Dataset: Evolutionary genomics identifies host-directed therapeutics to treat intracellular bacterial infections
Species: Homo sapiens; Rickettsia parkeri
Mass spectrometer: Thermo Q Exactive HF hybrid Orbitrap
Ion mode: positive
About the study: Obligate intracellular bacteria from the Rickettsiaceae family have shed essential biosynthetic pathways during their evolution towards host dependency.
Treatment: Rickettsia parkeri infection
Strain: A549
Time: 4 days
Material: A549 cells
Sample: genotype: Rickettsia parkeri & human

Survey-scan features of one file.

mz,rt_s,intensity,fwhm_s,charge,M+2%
133.072,337,3.1e5,8,-,-
60.058,337,2.8e5,22,-,-
502.293,337,2.7e5,2,1,-
438.298,337,1.5e6,3,1,-
426.169,337,4.4e5,3,1,-
480.309,338,2.7e5,2,1,-
130.086,339,5.5e5,5,-,-
279.170,340,2.3e6,5,1,-
260.160,340,2.0e6,7,1,-
88.076,340,1.3e6,4,-,-
114.091,340,1.1e6,15,1,-
116.071,340,9.3e5,50,-,-
357.213,340,4.9e5,3,1,-
205.118,340,4.7e5,6,-,-
102.055,340,8.0e5,5,-,-
760.512,340,2.5e5,10,-,-
60.064,340,8.7e5,33,-,-
214.101,340,5.8e5,13,-,-
74.071,340,5.4e5,5,-,-
77.039,340,3.5e5,7,-,-
387.224,340,2.8e5,4,1,-
60.045,341,9.4e5,22,-,-
159.113,341,4.8e5,7,-,-
100.076,341,2.1e6,8,-,-
88.076,341,1.6e6,4,1,-
60.058,342,3.4e5,6,-,-
452.277,342,2.3e5,4,1,-
77.039,342,3.6e5,3,-,-
84.081,343,1.8e6,14,-,-
130.097,343,5.0e5,6,-,-
135.129,343,3.9e5,6,-,-
374.228,343,2.6e5,5,1,-
482.324,343,8.8e5,3,1,-
185.165,343,4.8e5,6,1,-
137.141,343,4.3e5,6,-,-
480.308,344,3.6e5,3,1,-
214.031,344,2.3e5,16,-,-
127.123,345,2.1e6,5,1,-
812.543,345,5.6e5,4,1,-
430.266,345,3.7e5,3,1,-
403.255,345,3.1e5,6,-,-
357.213,345,3.1e5,3,-,-
444.282,346,3.2e5,3,-,-
814.558,346,3.1e5,4,1,-
454.293,347,6.0e5,3,1,-
259.147,347,3.4e5,7,-,-
241.204,347,2.9e5,3,2,-
786.527,347,2.5e5,3,1,-
100.076,347,2.2e6,4,1,-
290.171,347,2.0e6,4,1,-
134.118,347,1.2e6,5,1,-
788.543,347,1.2e6,3,1,-
313.155,347,9.3e5,4,1,-
118.086,347,7.8e5,47,-,-
792.565,347,3.1e5,3,1,-
173.128,348,3.3e5,6,-,-
116.107,348,3.3e5,8,-,-
228.171,348,3.0e5,5,-,-
389.239,348,9.8e5,3,1,-
790.559,348,2.5e6,3,1,-
703.575,348,1.0e6,5,1,12
345.213,348,8.0e5,4,-,-
760.512,348,8.0e5,3,1,-
512.335,348,3.3e5,3,1,-
227.186,348,3.0e5,7,-,-
629.550,348,2.6e5,3,1,-
440.313,349,6.4e5,2,1,-
262.111,349,6.2e5,5,1,-
214.101,349,5.8e5,3,-,-
130.086,349,4.5e5,8,-,-
214.080,349,6.8e5,23,-,-
77.039,349,4.2e5,21,-,-
298.115,350,1.3e6,7,-,-
162.095,350,4.9e5,5,-,-
214.100,350,4.9e5,9,-,-
274.176,351,2.6e6,3,1,-
734.497,351,1.0e6,3,1,9
344.254,351,9.5e5,4,1,-
878.575,351,6.9e5,3,1,-
152.057,351,6.1e5,8,-,-
346.197,351,5.2e5,3,1,-
337.142,351,3.8e5,8,-,-
352.166,351,3.8e5,3,-,-
275.142,351,3.6e5,5,-,-
876.559,351,3.3e5,3,1,-
358.207,351,2.7e5,8,-,-
324.155,351,2.3e5,3,-,-
102.128,351,1.7e6,7,-,-
114.091,351,9.8e5,8,-,-
880.590,351,5.9e5,4,1,-
240.102,351,4.9e5,7,1,-
317.182,351,4.3e5,3,-,-
506.261,351,3.2e5,3,1,-
100.076,353,2.0e6,2,-,-
120.102,353,2.6e6,8,1,-
191.103,353,9.6e5,5,1,-
61.040,353,9.2e5,27,-,-
852.560,353,4.8e5,3,1,-
102.091,353,4.7e5,17,-,-
304.187,353,3.7e5,4,-,-
102.055,353,3.4e5,2,-,-
854.574,353,2.8e5,3,1,-
112.051,354,6.8e5,18,-,-
130.050,354,2.8e5,7,-,-
100.076,355,2.1e6,2,-,-
114.091,355,1.0e6,5,-,-
102.055,355,5.1e5,5,-,-
314.181,355,3.7e5,8,1,-
123.121,355,2.6e5,9,-,-
100.076,356,1.9e6,3,-,-
60.058,356,3.3e5,3,-,-
214.101,356,5.0e5,13,-,-
275.160,357,6.4e5,6,1,-
88.087,358,2.4e6,2,-,-
102.128,358,1.7e6,20,-,-
106.086,358,1.1e6,5,-,-
272.160,358,2.7e5,7,-,-
433.211,358,2.6e5,3,-,-
73.076,358,2.5e5,63,-,-
246.145,358,5.1e5,7,-,-
60.058,358,3.2e5,5,-,-
235.119,359,3.3e5,6,-,-
133.043,360,2.5e5,4,-,-
100.076,360,2.1e6,3,-,-
84.044,360,4.6e5,7,-,-
112.112,360,1.4e6,28,-,-
123.055,361,2.5e6,49,-,-
168.065,361,3.1e5,9,-,-
318.181,362,7.5e5,3,1,-
172.956,362,6.2e5,17,-,-
276.155,362,2.6e5,6,-,-
205.118,362,6.8e5,5,1,-
444.245,362,3.4e5,5,1,-
314.091,363,4.7e5,10,1,-
267.168,363,3.3e5,5,-,-
90.091,365,1.4e6,2,-,-
114.091,365,1.0e6,30,-,-
60.058,365,3.4e5,5,-,-
64.016,365,3.5e5,16,-,-
136.062,366,8.2e5,17,-,-
274.176,367,6.4e5,5,1,-
265.155,367,9.6e5,5,1,-
321.165,367,7.0e5,6,-,-
246.145,367,5.6e5,5,-,-
260.160,367,4.1e5,5,-,-
320.145,367,3.8e5,5,1,-
334.161,367,2.8e5,6,-,-
314.063,367,2.4e5,6,-,-
214.101,368,4.8e5,6,-,-
147.077,368,3.4e5,6,-,-
365.192,369,4.0e5,4,-,-
276.108,369,2.6e6,7,1,-
441.332,369,1.3e6,2,-,-
60.064,369,1.2e6,7,-,-
298.089,369,1.1e6,6,-,-
246.127,369,8.2e5,4,-,-
358.172,369,7.5e5,3,-,-
314.146,369,7.2e5,6,-,-
149.023,369,3.2e5,162,-,-
254.223,369,2.4e5,22,-,-
137.062,370,1.6e6,7,-,-
307.044,370,1.4e6,4,1,-
123.117,370,7.3e5,2,-,-
313.125,370,6.6e5,3,-,-
302.196,370,6.5e5,2,-,-
92.049,370,3.8e5,2,-,-
134.117,370,3.4e5,4,-,-
122.081,370,2.6e5,8,-,-
137.041,370,1.7e6,3,-,-
137.060,370,1.3e6,6,-,-
214.101,370,6.3e5,3,-,-
77.039,370,4.1e5,5,-,-
514.287,371,2.0e6,2,1,-
292.073,371,6.1e5,5,-,-
93.058,371,1.1e6,5,-,-
318.181,371,7.9e5,4,-,-
135.102,371,7.8e5,53,-,-
443.250,371,4.2e5,2,-,-
106.029,371,3.8e5,5,-,-
100.076,372,2.2e6,16,-,-
136.621,372,4.8e5,4,-,-
137.523,372,7.3e5,3,-,-
317.182,372,4.3e5,6,-,-
117.102,372,2.6e5,10,-,-
400.010,372,2.2e5,12,-,-
94.065,372,2.1e6,6,-,-
78.034,372,2.6e5,6,-,-
441.332,373,1.5e6,2,1,-
485.358,373,8.3e5,2,-,-
217.154,373,4.7e5,5,-,-
116.082,373,3.1e5,5,-,-
120.102,373,5.2e5,6,-,-
92.050,373,3.4e5,5,-,-
369.013,373,2.3e5,14,-,-
61.053,374,2.1e6,2,-,-
226.216,374,2.4e5,7,-,-
255.218,375,4.3e5,6,-,-
88.112,375,3.7e5,29,-,-
174.124,375,2.9e5,4,-,-
397.306,375,2.6e5,3,-,-
291.177,375,2.4e5,4,-,-
202.123,375,2.2e5,89,-,-
273.138,376,3.3e5,4,-,-
77.039,376,3.7e5,4,-,-
61.053,376,2.7e6,2,-,-
76.076,376,1.5e6,2,-,-
146.165,376,1.1e6,6,-,-
141.113,377,3.9e5,5,-,-
350.207,378,5.2e5,3,1,-
275.110,378,2.7e5,4,-,-
219.136,378,5.1e5,4,-,-
85.028,378,4.3e5,5,-,-
537.169,379,1.8e6,6,1,-
270.154,379,6.0e5,5,-,-
138.043,379,4.2e5,7,-,-
559.151,379,8.6e5,6,-,-
263.142,379,6.8e5,3,-,-
575.124,379,2.7e5,5,-,-
61.040,379,8.5e5,10,-,-
412.209,379,5.6e5,10,1,-
253.128,379,3.1e5,6,-,-
271.093,379,2.3e5,6,-,-
77.039,380,3.8e5,3,-,-
232.129,380,2.7e5,4,-,-
307.044,381,2.0e6,6,1,8
313.125,381,1.6e6,6,1,-
314.146,381,1.3e6,6,-,-
110.071,381,5.1e5,7,-,-
300.130,381,3.9e5,4,-,-
327.141,381,3.9e5,7,-,-
215.048,381,1.2e6,10,-,-
90.055,381,8.8e5,3,-,-
196.159,381,2.3e5,12,-,-
234.145,382,3.1e5,3,-,-
106.086,382,1.2e6,5,-,-
283.176,382,5.7e5,6,1,-
177.087,382,3.9e5,7,-,-
328.223,382,3.5e5,13,1,-
247.140,382,2.8e5,6,-,-
211.133,382,2.3e5,19,-,-
112.051,382,2.3e5,11,-,-
187.053,383,1.3e6,10,-,-
297.127,383,6.6e5,5,1,-
241.058,383,6.1e5,5,-,-
304.165,383,5.4e5,3,1,-
328.004,383,2.3e5,5,-,-
540.330,383,2.2e5,5,-,-
225.085,383,2.6e6,5,1,-
248.160,383,7.6e5,6,1,-
546.281,383,4.2e5,5,1,-
164.092,383,2.7e5,8,-,-
427.180,383,2.3e5,4,-,-
100.076,384,2.0e6,3,-,-
77.039,384,3.9e5,20,-,-
592.294,384,2.5e5,3,-,-
214.109,384,2.4e5,6,-,-
90.055,384,1.1e6,6,-,-
114.055,384,6.1e5,7,-,-
276.181,384,2.2e5,4,-,-
420.137,385,3.7e5,6,-,-
261.144,385,2.4e6,3,1,-
316.223,385,1.5e6,3,1,-
106.086,386,1.2e6,5,1,-
522.283,386,5.2e5,5,1,-
221.113,386,3.0e5,6,-,-
100.076,386,1.6e6,3,-,-
191.103,386,6.3e5,6,1,-
471.354,386,3.3e5,4,1,-
86.060,386,6.0e5,8,1,-
625.334,386,2.7e5,4,1,-
623.319,387,1.8e6,4,1,-
291.101,387,5.9e5,8,-,-
548.296,387,3.9e5,5,1,-
605.308,387,3.6e5,4,-,-
645.301,387,2.5e5,5,1,-
363.289,387,8.6e5,4,1,-
162.076,387,5.6e5,18,-,-
603.353,387,4.5e5,4,1,-
104.082,387,4.0e5,4,-,-
337.142,387,3.5e5,5,1,-
122.081,387,3.2e5,16,-,-
234.097,387,3.0e5,19,-,-
703.575,387,2.7e5,5,-,-
198.176,387,2.6e5,29,-,-
309.138,387,2.5e5,3,1,-
622.306,387,2.4e5,4,-,-
103.087,387,2.3e5,5,-,-
228.196,387,2.2e5,18,-,-
496.267,388,2.6e6,4,1,-
512.334,388,3.6e5,3,1,-
104.071,388,3.1e5,8,-,-
229.167,388,2.7e5,4,2,-
638.330,388,8.6e5,4,1,-
303.106,388,2.7e5,3,-,-
361.273,388,2.6e5,4,1,-
621.303,389,5.9e5,4,-,-
118.086,389,1.3e6,32,1,-
174.039,389,1.0e6,3,-,-
153.054,389,3.3e5,5,-,-
331.197,389,3.3e5,5,-,-
196.094,389,3.3e5,4,-,-
163.054,389,2.9e5,5,-,-
167.081,389,2.5e5,7,-,-
190.013,389,2.4e5,3,-,-
498.283,389,1.5e6,3,1,6
141.113,389,1.0e6,20,-,-
136.062,389,8.2e5,17,-,-
135.102,389,7.6e5,20,-,-
164.128,389,5.5e5,7,-,-
114.066,389,5.0e5,18,-,-
614.330,389,3.1e5,3,1,-
597.304,389,3.0e5,5,1,-
339.289,389,2.8e5,4,-,-
199.181,389,2.4e5,26,-,-
145.134,389,2.3e5,3,-,-
382.220,390,1.1e6,3,1,-
214.080,390,5.9e5,23,-,-
214.102,390,6.0e5,15,-,-
461.333,390,4.5e5,2,1,-
216.095,390,4.2e5,28,-,-
214.074,390,2.7e5,16,-,-
253.152,390,2.6e5,3,-,-
232.168,391,2.7e5,3,-,-
275.208,391,2.7e5,3,-,-
332.181,391,2.3e5,4,-,-
626.387,391,2.2e5,4,-,-
509.335,391,2.5e5,3,-,-
196.159,391,2.3e5,17,-,-
612.315,391,2.2e5,4,-,-
150.112,392,1.2e6,3,-,-
214.085,392,1.1e6,4,-,-
304.165,392,1.2e6,4,1,-
214.077,392,6.2e5,30,-,-
95.049,392,3.8e5,91,-,-
316.223,392,3.8e5,4,1,-
341.305,392,2.7e5,3,-,-
259.129,393,3.0e5,3,-,-
599.319,393,1.7e6,3,1,-
616.346,393,1.1e6,2,1,-
581.309,393,6.2e5,3,1,-
571.288,393,3.2e5,3,1,-
268.104,393,3.2e5,2,-,-
588.315,393,2.4e5,3,1,-
150.112,394,1.9e6,6,1,-
118.086,394,1.5e6,7,-,-
146.118,394,1.2e6,7,1,-
114.091,394,8.9e5,3,-,-
313.133,394,2.7e5,4,-,-
274.165,394,2.5e5,3,-,-
215.048,394,1.9e6,3,1,-
263.142,394,1.3e6,3,1,-
231.184,394,2.7e5,3,-,-
100.076,395,1.8e6,3,-,-
329.149,395,1.2e6,3,1,-
573.303,395,1.0e6,3,1,-
555.293,395,3.9e5,2,1,-
590.330,395,3.1e5,3,1,-
588.355,395,2.5e5,2,2,-
577.364,395,8.6e5,3,2,-
292.103,395,4.8e5,3,-,-
274.092,395,3.3e5,3,-,-
295.165,397,4.4e5,3,1,-
495.238,398,2.9e5,3,1,-
129.102,399,5.1e5,3,-,-
214.101,400,3.9e5,9,-,-
74.096,401,1.4e6,7,-,-
214.085,401,6.2e5,4,-,-
553.059,402,5.3e5,7,-,-
716.062,402,3.6e5,8,-,-
501.054,402,2.8e5,8,1,47
497.060,402,2.7e5,11,-,-
709.073,403,2.2e6,11,1,-
717.061,403,2.1e6,12,1,43
74.096,403,1.1e6,2,-,-
552.060,403,6.1e5,7,-,-
707.075,403,5.4e5,11,-,-
338.050,403,4.5e5,9,-,-
446.054,403,4.3e5,11,1,58
499.057,403,3.8e5,10,-,-
340.047,403,3.5e5,11,-,-
444.056,403,3.5e5,13,1,-
551.061,403,3.5e5,7,-,-
179.041,403,2.7e5,11,-,-
177.043,403,2.6e5,12,-,-
605.063,403,2.3e5,7,-,-
550.063,403,2.2e5,8,-,-
607.060,403,2.2e5,7,1,51
554.057,403,4.8e5,8,1,31
114.077,403,2.5e5,3,-,-
265.112,403,1.9e6,3,1,5
122.071,403,3.7e5,3,-,-
131.118,404,2.5e6,3,1,-
114.091,404,8.9e5,2,-,-
214.102,404,3.2e5,7,-,-
132.088,404,2.9e5,3,-,-
721.055,405,2.9e5,10,-,-
665.306,405,3.1e5,3,1,-
120.081,406,3.6e5,1,-,-
112.896,406,2.6e6,2,-,-
188.071,408,1.9e6,5,1,-
